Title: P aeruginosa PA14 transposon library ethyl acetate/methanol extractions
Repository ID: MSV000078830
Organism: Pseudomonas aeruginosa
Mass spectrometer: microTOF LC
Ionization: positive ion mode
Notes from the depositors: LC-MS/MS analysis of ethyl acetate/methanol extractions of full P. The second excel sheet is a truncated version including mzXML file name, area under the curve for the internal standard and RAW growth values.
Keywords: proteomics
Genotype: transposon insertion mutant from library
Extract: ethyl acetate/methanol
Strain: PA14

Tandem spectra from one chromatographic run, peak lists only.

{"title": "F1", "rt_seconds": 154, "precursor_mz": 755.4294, "mz": [184.111,203.071,212.104,213.107,229.156,230.159,300.116,316.152,343.198,423.223,440.250,441.255,527.241], "intensity": [12,5,62,8,100,6,5,7,6,4,63,17,6]}

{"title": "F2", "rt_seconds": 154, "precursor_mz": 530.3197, "mz": [85.031,119.075,127.087,155.081,173.139,184.147,189.073,196.140,201.099,202.112,209.104,217.139,218.149,229.157,230.160,245.125,256.102,257.154,267.106,278.162,284.139,285.169,286.170,302.162,304.160,318.817,323.019,323.168,369.216,373.219,376.211,383.230,389.185,390.166,413.170,482.265], "intensity": [6,5,12,32,5,5,5,4,5,5,6,16,6,100,9,9,6,4,7,5,12,6,7,5,5,7,5,6,5,5,5,13,5,7,5,4]}

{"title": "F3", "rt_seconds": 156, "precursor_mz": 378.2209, "mz": [70.066,86.098,98.023,115.084,120.065,122.058,125.076,131.080,132.099,139.052,141.104,149.064,157.063,167.082,175.073,183.150,184.106,185.115,195.076,201.126,203.070,211.090,212.102,213.086,219.110,229.154,230.154,231.159,239.139,242.150,244.168,265.147,300.119,309.141,316.155,326.181], "intensity": [17,100,8,8,8,9,12,13,9,9,13,10,26,45,53,29,30,10,14,9,8,8,64,8,8,78,18,14,25,8,7,9,11,28,9,7]}

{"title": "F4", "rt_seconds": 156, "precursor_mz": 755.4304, "mz": [86.097,167.084,184.111,203.069,212.105,213.107,229.156,230.156,309.148,316.154,325.188,343.201,413.201,423.221,440.251,441.256,510.219,527.241], "intensity": [6,9,12,4,62,7,100,8,7,9,4,6,8,5,77,15,4,7]}

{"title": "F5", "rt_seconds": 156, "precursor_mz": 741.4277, "mz": [120.083,127.085,155.083,156.083,183.150,184.148,213.087,217.134,218.142,224.130,230.116,231.118,240.172,244.135,245.131,252.137,268.171,300.149,302.157,337.225,338.230,343.193,349.189,362.147,365.217,366.220,387.231,399.194,415.228,484.296,485.294,497.286,512.285,513.282,553.080,724.363], "intensity": [16,4,43,5,32,6,6,28,8,4,100,6,10,13,6,20,5,4,13,29,6,6,4,5,23,13,4,8,8,29,14,8,49,13,5,5]}

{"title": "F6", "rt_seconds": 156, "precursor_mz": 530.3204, "mz": [70.068,120.083,127.089,128.086,139.090,155.082,168.111,170.059,183.149,209.085,213.123,217.133,223.148,229.157,230.158,233.092,245.134,252.133,259.090,270.146,274.158,284.121,285.158,286.179,302.160,303.161,313.141,324.159,369.240,376.230,382.200,383.233,393.230,394.205,420.144,484.297], "intensity": [4,10,29,5,4,30,6,4,10,4,8,20,5,100,17,5,11,5,4,6,5,6,5,32,9,5,4,5,5,5,4,23,5,5,6,5]}

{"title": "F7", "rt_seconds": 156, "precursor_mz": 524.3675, "mz": [70.063,86.098,116.075,147.079,155.117,163.091,169.135,183.151,185.166,186.166,197.130,198.134,212.110,213.161,214.168,215.140,217.138,223.043,226.128,227.117,229.160,245.105,261.130,296.165,310.213,311.220,312.193,313.197,326.206,327.202,334.133,351.097,383.809,453.142,461.196,489.345], "intensity": [7,7,7,8,6,9,100,29,20,23,67,25,7,47,8,11,10,7,8,11,24,8,8,8,25,9,10,7,17,7,6,7,7,6,7,7]}

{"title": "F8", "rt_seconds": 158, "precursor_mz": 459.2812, "mz": [70.067,98.060,169.136,195.121,197.129,263.141,264.146,360.194,361.193], "intensity": [12,8,26,4,17,100,17,47,8]}

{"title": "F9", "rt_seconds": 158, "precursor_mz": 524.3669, "mz": [70.069,86.096,116.070,136.076,147.048,169.135,183.152,185.167,186.157,193.100,196.132,197.129,198.135,211.149,213.155,214.171,215.138,217.134,233.131,244.132,245.145,282.228,293.157,296.199,310.216,312.194,320.173,326.206,331.181,370.197,381.130,395.194,409.280,426.294,461.457,464.145], "intensity": [16,11,15,6,6,99,10,26,8,8,7,100,10,10,16,7,14,7,10,6,7,6,7,6,29,22,6,13,7,7,9,7,7,6,10,7]}

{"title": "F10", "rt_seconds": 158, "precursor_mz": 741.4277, "mz": [120.084,121.094,155.083,169.129,183.154,200.133,213.116,217.129,226.115,228.127,229.158,230.115,240.164,244.141,245.128,252.138,268.180,296.210,327.203,337.229,364.176,365.222,366.222,399.205,415.203,427.282,440.261,468.301,472.268,484.302,497.271,498.298,512.291,513.288,594.332,595.328], "intensity": [11,16,19,11,23,11,10,11,12,11,20,100,16,16,25,33,11,12,12,71,13,52,14,19,16,13,19,10,11,31,32,11,49,24,16,15]}

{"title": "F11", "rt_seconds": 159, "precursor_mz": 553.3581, "mz": [70.066,155.117,167.121,183.154,196.122,197.115,201.133,211.139,212.106,213.091,228.134,229.156,230.157,239.135,244.129,266.154,271.096,305.173,309.150,315.175,325.180,326.211,327.216,344.185,348.154,395.210,439.184,440.240,460.485], "intensity": [4,6,5,15,4,4,7,5,10,4,7,100,8,5,8,5,4,4,5,5,4,77,6,6,5,5,7,6,6]}

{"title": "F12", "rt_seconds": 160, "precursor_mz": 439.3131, "mz": [70.068,86.098,116.072,183.152,184.154,211.147,212.148,229.157,324.229,326.209], "intensity": [10,10,10,98,8,100,11,27,4,16]}
